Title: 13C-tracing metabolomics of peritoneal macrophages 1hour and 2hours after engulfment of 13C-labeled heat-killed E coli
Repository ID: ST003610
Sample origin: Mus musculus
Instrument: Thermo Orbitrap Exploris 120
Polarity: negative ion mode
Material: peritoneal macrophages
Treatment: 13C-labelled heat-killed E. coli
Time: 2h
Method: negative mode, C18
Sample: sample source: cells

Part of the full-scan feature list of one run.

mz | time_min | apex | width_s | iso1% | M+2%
865.502 | 2.23 | 1.1e7 | 1 | 57 | -
451.291 | 2.23 | 1.0e6 | 13 | - | -
136.892 | 2.24 | 3.9e6 | 2 | - | -
617.482 | 2.24 | 9.1e5 | 9 | - | -
269.212 | 2.24 | 1.3e6 | 3 | 16 | -
701.594 | 2.24 | 9.7e5 | 9 | 53 | -
468.290 | 2.24 | 3.0e6 | 18 | 17 | 8
389.295 | 2.24 | 1.8e6 | 14 | - | -
426.188 | 2.24 | 1.0e6 | 11 | - | -
597.368 | 2.24 | 7.6e5 | 7 | 31 | -
403.325 | 2.24 | 7.6e5 | 13 | - | -
367.223 | 2.24 | 7.1e5 | 9 | - | -
534.409 | 2.25 | 4.6e6 | 12 | 15 | -
417.341 | 2.25 | 1.5e6 | 12 | - | -
593.373 | 2.25 | 1.4e6 | 12 | 49 | -
811.533 | 2.25 | 8.3e5 | 11 | 73 | -
841.502 | 2.25 | 1.4e7 | 1 | 53 | -
136.892 | 2.25 | 3.1e6 | 1 | - | -
791.487 | 2.25 | 2.5e6 | 2 | 47 | -
604.462 | 2.25 | 2.4e6 | 1 | 30 | -
473.385 | 2.25 | 2.2e6 | 11 | 31 | 9
378.294 | 2.25 | 9.0e5 | 14 | - | -
469.283 | 2.25 | 7.5e5 | 14 | 33 | -
786.529 | 2.26 | 2.2e6 | 20 | 51 | -
817.503 | 2.27 | 2.6e7 | 2 | 49 | -
158.939 | 2.27 | 1.3e6 | 3 | - | -
90.834 | 2.27 | 1.0e6 | 1 | - | -
117.929 | 2.28 | 3.5e6 | 3 | - | -
838.560 | 2.28 | 1.8e6 | 11 | - | -
867.518 | 2.28 | 1.1e7 | 1 | 61 | -
366.222 | 2.28 | 3.0e6 | 1 | - | -
618.477 | 2.28 | 2.5e6 | 2 | 49 | 10
574.451 | 2.28 | 1.3e6 | 2 | - | -
767.487 | 2.28 | 1.3e6 | 2 | 36 | -
789.549 | 2.28 | 1.0e6 | 7 | 20 | -
185.155 | 2.29 | 1.6e6 | 2 | - | -
766.539 | 2.29 | 1.2e6 | 17 | - | -
515.450 | 2.29 | 1.0e6 | 2 | 26 | -
843.518 | 2.29 | 7.6e6 | 3 | 51 | -
788.545 | 2.29 | 2.0e6 | 11 | - | -
145.963 | 2.29 | 1.8e6 | 12 | - | -
810.529 | 2.29 | 1.5e6 | 14 | - | -
297.244 | 2.29 | 1.3e6 | 2 | - | -
839.564 | 2.29 | 9.5e5 | 9 | - | -
116.929 | 2.30 | 3.5e7 | 4 | - | -
793.503 | 2.30 | 1.6e7 | 2 | 51 | 13
329.288 | 2.30 | 1.1e6 | 27 | - | -
743.487 | 2.30 | 2.0e6 | 2 | 48 | -
366.222 | 2.31 | 2.9e6 | 2 | - | -
585.398 | 2.31 | 8.1e5 | 4 | 32 | -
869.534 | 2.32 | 1.3e7 | 1 | 52 | 16
165.041 | 2.32 | 1.2e6 | 2 | - | -
769.503 | 2.33 | 1.0e7 | 2 | 42 | -
881.518 | 2.33 | 1.5e6 | 2 | 54 | -
452.279 | 2.33 | 7.5e5 | 2 | - | -
158.939 | 2.33 | 2.4e6 | 4 | - | -
907.534 | 2.33 | 8.9e5 | 1 | 49 | -
366.223 | 2.34 | 2.0e6 | 5 | - | -
91.058 | 2.34 | 1.0e6 | 1 | - | -
343.171 | 2.34 | 1.2e7 | 15 | - | -
136.892 | 2.34 | 4.7e6 | 4 | - | -
588.467 | 2.34 | 2.7e6 | 1 | 32 | 6
325.184 | 2.34 | 2.2e6 | 26 | 23 | -
265.148 | 2.34 | 1.2e6 | 32 | - | -
367.269 | 2.34 | 1.0e6 | 3 | - | -
381.260 | 2.34 | 7.8e5 | 16 | - | -
819.518 | 2.35 | 1.0e8 | 1 | 52 | 15
91.058 | 2.35 | 5.4e6 | 1 | - | -
202.079 | 2.35 | 3.7e6 | 51 | - | -
91.170 | 2.35 | 2.5e6 | 1 | - | -
345.168 | 2.35 | 7.4e5 | 14 | - | -
116.929 | 2.35 | 3.9e7 | 1 | - | -
846.537 | 2.35 | 5.1e6 | 2 | - | -
297.153 | 2.35 | 9.6e5 | 20 | 26 | -
857.519 | 2.36 | 2.3e7 | 1 | 49 | 14
871.549 | 2.36 | 3.2e6 | 1 | 58 | -
95.280 | 2.36 | 8.6e5 | 1 | - | -
116.929 | 2.37 | 4.0e7 | 1 | - | -
845.534 | 2.37 | 1.0e7 | 2 | - | -
117.929 | 2.37 | 5.1e6 | 2 | - | -
311.169 | 2.37 | 2.5e6 | 24 | 20 | 8
847.540 | 2.37 | 1.5e6 | 2 | 30 | -
883.534 | 2.37 | 2.1e7 | 2 | 48 | -
98.171 | 2.37 | 8.1e5 | 1 | - | -
205.160 | 2.38 | 2.3e6 | 1 | 9 | -
367.269 | 2.38 | 9.6e5 | 2 | - | -
248.080 | 2.38 | 8.3e5 | 7 | - | -
116.929 | 2.38 | 4.0e7 | 2 | - | -
158.939 | 2.38 | 2.9e6 | 3 | - | -
199.170 | 2.38 | 3.9e6 | 1 | 17 | -
88.391 | 2.38 | 1.7e6 | 1 | - | -
299.259 | 2.38 | 1.4e6 | 2 | - | -
795.518 | 2.39 | 5.0e7 | 1 | 49 | 13
529.466 | 2.39 | 2.9e6 | 2 | 33 | -
342.173 | 2.39 | 1.4e6 | 14 | - | -
88.503 | 2.39 | 9.6e5 | 1 | - | -
505.375 | 2.39 | 8.1e5 | 2 | 34 | -
271.228 | 2.39 | 9.1e5 | 2 | 16 | -
821.534 | 2.40 | 3.1e7 | 2 | 49 | 13
341.174 | 2.40 | 2.8e7 | 16 | 11 | 1
833.518 | 2.40 | 4.6e6 | 2 | 54 | -
871.550 | 2.40 | 4.6e6 | 1 | 52 | 18
91.282 | 2.40 | 1.4e6 | 1 | - | -
379.244 | 2.40 | 7.6e5 | 13 | - | -
745.503 | 2.40 | 7.8e6 | 2 | 49 | 12
401.141 | 2.40 | 1.6e6 | 19 | - | -
397.254 | 2.40 | 9.1e5 | 23 | - | -
859.534 | 2.41 | 5.6e6 | 2 | 55 | -
158.939 | 2.41 | 3.0e6 | 2 | - | -
297.244 | 2.41 | 7.3e5 | 3 | - | -
443.242 | 2.41 | 2.2e7 | 36 | - | -
445.239 | 2.41 | 8.4e6 | 34 | - | -
847.549 | 2.42 | 2.7e6 | 1 | 38 | 12
536.381 | 2.42 | 1.4e6 | 61 | - | -
344.175 | 2.42 | 1.3e6 | 13 | - | -
339.200 | 2.42 | 1.3e6 | 23 | - | -
769.503 | 2.42 | 1.5e6 | 2 | - | -
85.724 | 2.42 | 8.0e5 | 1 | - | -
136.892 | 2.42 | 6.5e6 | 3 | - | -
135.895 | 2.42 | 2.3e6 | 18 | - | -
436.283 | 2.42 | 1.9e6 | 5 | - | -
771.518 | 2.43 | 6.0e7 | 1 | 46 | 11
85.836 | 2.43 | 1.2e6 | 1 | - | -
843.539 | 2.43 | 1.3e6 | 2 | 60 | -
871.534 | 2.43 | 7.5e5 | 1 | 64 | -
821.534 | 2.44 | 1.9e7 | 1 | 51 | 15
91.282 | 2.44 | 8.1e5 | 1 | - | -
869.555 | 2.44 | 5.5e6 | 2 | 52 | 18
158.939 | 2.44 | 3.5e6 | 3 | 4 | -
114.934 | 2.45 | 2.3e6 | 11 | - | -
873.565 | 2.45 | 2.1e6 | 2 | 62 | 13
116.929 | 2.46 | 4.0e7 | 6 | - | -
909.550 | 2.46 | 3.5e6 | 2 | 49 | -
797.534 | 2.47 | 1.0e7 | 2 | 50 | 13
429.214 | 2.47 | 7.8e5 | 9 | 22 | -
444.246 | 2.47 | 4.8e6 | 33 | - | -
441.263 | 2.47 | 3.8e6 | 38 | - | -
446.243 | 2.47 | 1.7e6 | 33 | 14 | -
145.963 | 2.47 | 1.7e6 | 3 | - | -
515.282 | 2.47 | 9.3e5 | 59 | - | -
337.234 | 2.47 | 7.2e5 | 33 | - | -
114.934 | 2.48 | 2.2e6 | 3 | - | -
117.929 | 2.50 | 4.6e6 | 1 | - | -
769.503 | 2.50 | 2.0e6 | 2 | 53 | -
462.299 | 2.50 | 8.7e5 | 3 | 43 | -
442.266 | 2.51 | 7.5e5 | 34 | - | -
823.550 | 2.51 | 1.8e7 | 2 | 48 | 13
413.247 | 2.51 | 1.7e6 | 1 | 27 | 37
795.518 | 2.51 | 9.0e5 | 2 | 44 | -
91.506 | 2.51 | 7.5e5 | 2 | - | -
98.506 | 2.51 | 7.4e5 | 1 | - | -
145.963 | 2.52 | 2.0e6 | 5 | - | -
118.927 | 2.52 | 1.3e6 | 17 | - | -
885.549 | 2.52 | 1.1e8 | 2 | 53 | 15
116.929 | 2.52 | 4.3e7 | 3 | - | -
98.395 | 2.52 | 5.6e6 | 2 | - | -
98.507 | 2.52 | 2.8e6 | 1 | - | -
158.939 | 2.53 | 4.4e6 | 6 | 4 | -
911.566 | 2.53 | 2.9e6 | 2 | 51 | 16
719.487 | 2.53 | 8.9e5 | 2 | 47 | -
849.564 | 2.53 | 8.5e5 | 2 | 54 | -
367.269 | 2.54 | 1.5e6 | 13 | - | -
835.534 | 2.54 | 3.2e6 | 2 | 52 | 17
389.247 | 2.56 | 1.4e6 | 2 | 22 | 30
327.233 | 2.56 | 5.7e6 | 2 | 19 | 3
363.210 | 2.56 | 1.9e6 | 2 | 28 | 30
657.529 | 2.56 | 9.6e5 | 1 | 31 | 16
747.519 | 2.56 | 5.0e6 | 2 | 52 | 11
112.986 | 2.56 | 1.1e6 | 23 | - | -
745.503 | 2.57 | 2.0e6 | 2 | 45 | -
773.533 | 2.58 | 6.1e7 | 2 | 42 | 10
116.929 | 2.58 | 4.2e7 | 2 | - | -
136.892 | 2.58 | 6.4e6 | 8 | - | -
85.949 | 2.58 | 3.1e6 | 1 | - | -
135.895 | 2.58 | 2.5e6 | 4 | - | -
771.518 | 2.58 | 2.1e6 | 2 | 56 | -
86.060 | 2.58 | 1.1e6 | 2 | - | -
137.892 | 2.58 | 9.8e5 | 17 | - | -
861.550 | 2.59 | 6.2e6 | 5 | 50 | 15
118.927 | 2.59 | 1.3e6 | 4 | - | -
897.586 | 2.60 | 7.6e5 | 2 | 63 | -
145.963 | 2.61 | 1.9e6 | 6 | - | -
799.550 | 2.62 | 3.9e6 | 2 | 53 | 16
367.269 | 2.63 | 1.6e6 | 11 | - | -
117.929 | 2.64 | 5.2e6 | 8 | - | -
227.202 | 2.64 | 5.8e6 | 2 | 19 | -
557.497 | 2.64 | 2.9e6 | 2 | 36 | 7
118.927 | 2.64 | 1.2e6 | 4 | - | -
134.895 | 2.65 | 2.0e7 | 2 | 9 | -
135.895 | 2.65 | 2.4e6 | 5 | - | -
888.569 | 2.65 | 1.5e6 | 2 | 35 | 8
303.233 | 2.65 | 1.4e7 | 2 | 20 | 3
339.210 | 2.65 | 2.7e6 | 2 | 26 | 39
633.529 | 2.65 | 2.4e6 | 2 | 48 | -
871.570 | 2.65 | 7.6e5 | 3 | - | -
114.934 | 2.66 | 2.4e6 | 3 | - | -
530.302 | 2.67 | 9.1e5 | 9 | - | -
329.249 | 2.68 | 2.3e6 | 2 | 23 | -
253.217 | 2.68 | 2.0e6 | 3 | - | -
583.513 | 2.68 | 8.3e5 | 3 | 37 | -
116.929 | 2.69 | 4.1e7 | 3 | - | -
114.934 | 2.69 | 2.0e6 | 3 | - | -
134.895 | 2.69 | 2.1e7 | 2 | - | -
135.895 | 2.69 | 2.5e6 | 1 | - | -
441.278 | 2.70 | 1.7e6 | 2 | 23 | 39
366.268 | 2.70 | 1.9e7 | 72 | - | -
145.963 | 2.70 | 1.9e6 | 6 | - | -
134.895 | 2.71 | 2.0e7 | 1 | - | -
913.581 | 2.71 | 2.7e6 | 3 | 48 | -
116.929 | 2.73 | 3.7e7 | 2 | - | -
114.934 | 2.73 | 2.2e6 | 2 | - | -
118.927 | 2.73 | 1.3e6 | 14 | - | -
117.929 | 2.74 | 4.7e6 | 6 | - | -
365.248 | 2.74 | 1.4e6 | 2 | 29 | 48
279.233 | 2.74 | 6.5e6 | 2 | 19 | -
609.528 | 2.74 | 1.8e6 | 2 | 41 | 11
135.895 | 2.74 | 2.4e6 | 1 | - | -
485.271 | 2.77 | 1.7e6 | 81 | - | -
797.534 | 2.77 | 1.6e6 | 2 | 47 | 13
393.296 | 2.77 | 8.9e5 | 74 | - | -
487.268 | 2.77 | 8.4e5 | 49 | - | -
391.262 | 2.78 | 2.5e6 | 2 | 24 | 36
589.336 | 2.78 | 2.0e6 | 82 | - | -
132.900 | 2.78 | 1.5e6 | 14 | - | -
365.265 | 2.79 | 1.0e8 | 73 | - | -
116.929 | 2.79 | 4.2e7 | 5 | - | -
367.262 | 2.79 | 3.7e7 | 73 | - | -
134.895 | 2.79 | 2.3e7 | 4 | - | -
114.934 | 2.79 | 2.2e6 | 5 | - | -
145.963 | 2.79 | 1.6e6 | 2 | - | -
241.217 | 2.80 | 1.5e6 | 2 | 26 | -
571.513 | 2.80 | 8.1e5 | 2 | 36 | -
135.895 | 2.81 | 2.5e6 | 1 | - | -
158.939 | 2.82 | 5.8e6 | 9 | - | -
114.934 | 2.82 | 2.3e6 | 4 | - | -
305.249 | 2.82 | 1.2e6 | 2 | 23 | -
480.310 | 2.83 | 1.4e6 | 7 | - | -
721.503 | 2.83 | 1.8e6 | 3 | - | -
747.518 | 2.84 | 7.3e6 | 3 | 42 | 14
158.939 | 2.84 | 5.4e6 | 1 | - | -
116.929 | 2.85 | 4.0e7 | 4 | - | -
134.895 | 2.85 | 2.2e7 | 4 | - | -
136.892 | 2.85 | 7.5e6 | 16 | - | -
135.895 | 2.85 | 2.7e6 | 4 | - | -
132.900 | 2.85 | 1.3e6 | 2 | - | -
117.929 | 2.85 | 4.9e6 | 13 | - | -
509.362 | 2.86 | 5.3e7 | 81 | - | -
368.266 | 2.86 | 7.2e6 | 72 | 11 | -
587.339 | 2.86 | 4.6e6 | 82 | 36 | -
773.534 | 2.86 | 1.8e6 | 3 | 38 | -
367.269 | 2.86 | 1.5e6 | 9 | - | -
369.258 | 2.86 | 1.3e6 | 79 | - | -
863.565 | 2.87 | 1.6e6 | 4 | - | -
114.934 | 2.88 | 2.1e6 | 3 | - | -
145.963 | 2.88 | 1.8e6 | 1 | - | -
775.550 | 2.88 | 1.4e6 | 3 | 43 | 16
864.569 | 2.88 | 7.9e5 | 5 | - | -
134.895 | 2.89 | 2.2e7 | 2 | - | -
136.892 | 2.89 | 7.2e6 | 1 | - | -
132.900 | 2.89 | 1.2e6 | 3 | - | -
116.929 | 2.89 | 3.9e7 | 2 | - | -
801.565 | 2.90 | 8.4e5 | 2 | 37 | -
135.895 | 2.90 | 2.8e6 | 3 | - | -
331.264 | 2.90 | 2.5e6 | 2 | 24 | -
367.242 | 2.90 | 1.4e6 | 2 | 24 | 35
116.929 | 2.91 | 3.7e7 | 2 | - | -
118.927 | 2.92 | 1.2e6 | 1 | - | -
145.963 | 2.92 | 1.9e6 | 15 | - | -
116.929 | 2.93 | 3.9e7 | 4 | - | -
134.895 | 2.94 | 2.2e7 | 2 | - | -
367.269 | 2.95 | 1.4e6 | 6 | - | -
83.025 | 2.95 | 7.7e5 | 1 | - | -
118.927 | 2.97 | 1.2e6 | 10 | - | -
136.892 | 2.97 | 7.6e6 | 5 | - | -
116.929 | 2.98 | 3.9e7 | 3 | - | -
513.365 | 2.98 | 8.9e5 | 75 | - | -
114.934 | 2.98 | 2.1e6 | 6 | - | -
153.869 | 2.98 | 1.7e6 | 4 | - | -
134.895 | 3.00 | 3.8e7 | 2 | - | -
136.892 | 3.00 | 1.2e7 | 6 | - | -
585.529 | 3.00 | 1.1e7 | 3 | 41 | 7
135.895 | 3.00 | 4.1e6 | 5 | 6 | 33
511.473 | 3.00 | 2.5e6 | 2 | 34 | 5
255.233 | 3.00 | 8.0e7 | 2 | 17 | 1
351.221 | 3.00 | 2.8e6 | 3 | 22 | 7
291.210 | 3.00 | 2.4e6 | 2 | 15 | 36
132.900 | 3.00 | 2.1e6 | 6 | - | -
117.929 | 3.01 | 4.3e6 | 2 | - | -
729.626 | 3.01 | 9.4e5 | 3 | - | -
114.934 | 3.02 | 2.1e6 | 4 | - | -
155.866 | 3.04 | 1.1e6 | 18 | - | -
281.249 | 3.05 | 9.3e6 | 2 | 21 | 2
317.225 | 3.05 | 1.4e6 | 2 | 16 | 33
611.544 | 3.05 | 1.7e6 | 2 | 38 | 8
367.269 | 3.06 | 1.1e6 | 2 | - | -
116.929 | 3.08 | 3.7e7 | 4 | - | -
134.895 | 3.10 | 2.6e7 | 3 | - | -
112.986 | 3.10 | 7.6e5 | 21 | - | -
135.895 | 3.12 | 2.3e6 | 2 | - | -
367.269 | 3.13 | 1.3e6 | 5 | - | -
153.869 | 3.13 | 1.4e6 | 2 | - | -
134.895 | 3.14 | 2.2e7 | 3 | - | -
116.929 | 3.16 | 4.0e7 | 3 | 0 | -
511.359 | 3.16 | 2.0e7 | 81 | 31 | 5
510.365 | 3.16 | 1.8e7 | 79 | - | -
114.934 | 3.16 | 2.2e6 | 5 | - | -
419.152 | 3.16 | 1.8e6 | 57 | 16 | -
155.866 | 3.16 | 1.4e6 | 24 | - | -
159.939 | 3.16 | 9.1e5 | 62 | - | -
134.895 | 3.16 | 2.5e7 | 3 | - | -
135.895 | 3.16 | 3.1e6 | 11 | - | -
367.269 | 3.17 | 1.1e6 | 4 | - | -
722.513 | 3.17 | 1.1e6 | 36 | - | -
158.939 | 3.18 | 7.1e6 | 53 | 3 | 3
118.927 | 3.18 | 1.3e6 | 7 | - | -
92.928 | 3.18 | 7.2e5 | 16 | - | -
177.913 | 3.19 | 7.6e5 | 42 | - | -
202.079 | 3.19 | 2.5e6 | 12 | - | -
367.269 | 3.19 | 9.7e5 | 2 | - | -
117.929 | 3.20 | 4.8e6 | 8 | - | -
116.929 | 3.20 | 4.1e7 | 3 | - | -
134.895 | 3.20 | 2.2e7 | 3 | - | -
153.869 | 3.21 | 2.1e6 | 9 | - | -
393.278 | 3.22 | 9.7e5 | 2 | 33 | 41
136.892 | 3.24 | 7.0e6 | 4 | - | -
92.928 | 3.24 | 7.5e5 | 5 | - | -
269.249 | 3.24 | 7.8e5 | 2 | 18 | -
118.927 | 3.25 | 1.2e6 | 4 | - | -
367.269 | 3.26 | 1.0e6 | 7 | - | -
114.934 | 3.28 | 2.1e6 | 2 | - | -
134.895 | 3.28 | 1.9e7 | 1 | - | -
134.895 | 3.29 | 2.0e7 | 2 | - | -
116.929 | 3.30 | 4.3e7 | 2 | - | -
117.929 | 3.30 | 4.8e6 | 3 | - | -
135.895 | 3.32 | 2.0e6 | 4 | - | -
116.929 | 3.33 | 4.0e7 | 1 | - | -
134.895 | 3.35 | 1.8e7 | 3 | - | -
116.929 | 3.35 | 4.3e7 | 2 | - | -
367.269 | 3.37 | 9.7e5 | 8 | - | -
117.929 | 3.37 | 4.9e6 | 6 | - | -
134.895 | 3.38 | 1.8e7 | 2 | - | -
135.895 | 3.38 | 1.9e6 | 2 | - | -
118.927 | 3.38 | 1.4e6 | 10 | - | -
116.929 | 3.41 | 3.9e7 | 2 | - | -
135.895 | 3.41 | 1.9e6 | 2 | - | -
116.929 | 3.42 | 4.3e7 | 2 | - | -
117.929 | 3.42 | 5.2e6 | 1 | - | -
679.545 | 3.46 | 2.6e6 | 46 | - | -
367.269 | 3.46 | 9.2e5 | 5 | - | -
775.550 | 3.46 | 1.2e6 | 4 | 57 | 17
135.895 | 3.48 | 2.2e6 | 4 | - | -
116.929 | 3.48 | 4.3e7 | 4 | 0 | -
569.329 | 3.48 | 3.0e6 | 67 | - | -
678.553 | 3.49 | 3.2e6 | 45 | - | -
749.589 | 3.49 | 1.5e6 | 28 | - | -
116.929 | 3.50 | 4.3e7 | 2 | - | -
117.929 | 3.51 | 5.0e6 | 2 | - | -
114.934 | 3.51 | 2.4e6 | 2 | - | -
653.459 | 3.51 | 1.3e6 | 55 | - | -
570.331 | 3.51 | 1.2e6 | 66 | - | -
367.269 | 3.51 | 9.2e5 | 5 | - | -
118.927 | 3.52 | 1.3e6 | 2 | - | -
134.895 | 3.53 | 2.6e7 | 8 | - | -
135.895 | 3.54 | 3.0e6 | 1 | 7 | -
202.079 | 3.54 | 2.7e6 | 29 | - | -
401.141 | 3.54 | 8.1e5 | 33 | 16 | -
319.241 | 3.55 | 6.6e6 | 3 | 19 | 37
118.927 | 3.55 | 1.3e6 | 2 | - | -
283.264 | 3.55 | 7.6e7 | 3 | 20 | 1
134.895 | 3.55 | 2.8e7 | 2 | - | -
136.892 | 3.55 | 8.5e6 | 27 | - | -
135.895 | 3.55 | 2.9e6 | 4 | 7 | 33
114.934 | 3.55 | 2.3e6 | 2 | - | -
567.536 | 3.55 | 2.0e6 | 2 | 41 | 9
757.657 | 3.55 | 9.5e5 | 4 | 58 | 18
613.560 | 3.55 | 6.6e6 | 4 | 49 | 9
379.252 | 3.55 | 3.8e6 | 3 | 17 | -
153.869 | 3.55 | 1.8e6 | 23 | - | -
445.372 | 3.55 | 8.2e5 | 4 | 33 | -
116.929 | 3.56 | 3.9e7 | 1 | - | -
421.148 | 3.57 | 8.6e5 | 52 | - | -
571.325 | 3.57 | 1.4e6 | 59 | - | -
341.174 | 3.58 | 1.1e7 | 47 | 12 | 42
117.929 | 3.58 | 5.3e6 | 5 | - | -
277.051 | 3.58 | 2.1e6 | 65 | - | -
116.929 | 3.58 | 4.5e7 | 2 | - | -
118.927 | 3.58 | 1.3e6 | 2 | - | -
367.269 | 3.59 | 9.0e5 | 5 | - | -
750.592 | 3.60 | 8.4e5 | 28 | - | -
755.527 | 3.60 | 7.2e5 | 29 | - | -
135.895 | 3.61 | 1.9e6 | 1 | - | -
367.269 | 3.61 | 7.8e5 | 5 | - | -
116.929 | 3.61 | 5.0e7 | 3 | - | -
677.550 | 3.63 | 6.4e6 | 46 | - | -
135.895 | 3.63 | 2.0e6 | 3 | - | -
145.963 | 3.63 | 1.8e6 | 14 | - | -
118.927 | 3.63 | 1.7e6 | 3 | - | -
216.854 | 3.64 | 1.4e6 | 32 | - | -
680.549 | 3.64 | 1.3e6 | 47 | - | -
523.378 | 3.64 | 9.0e5 | 41 | - | -
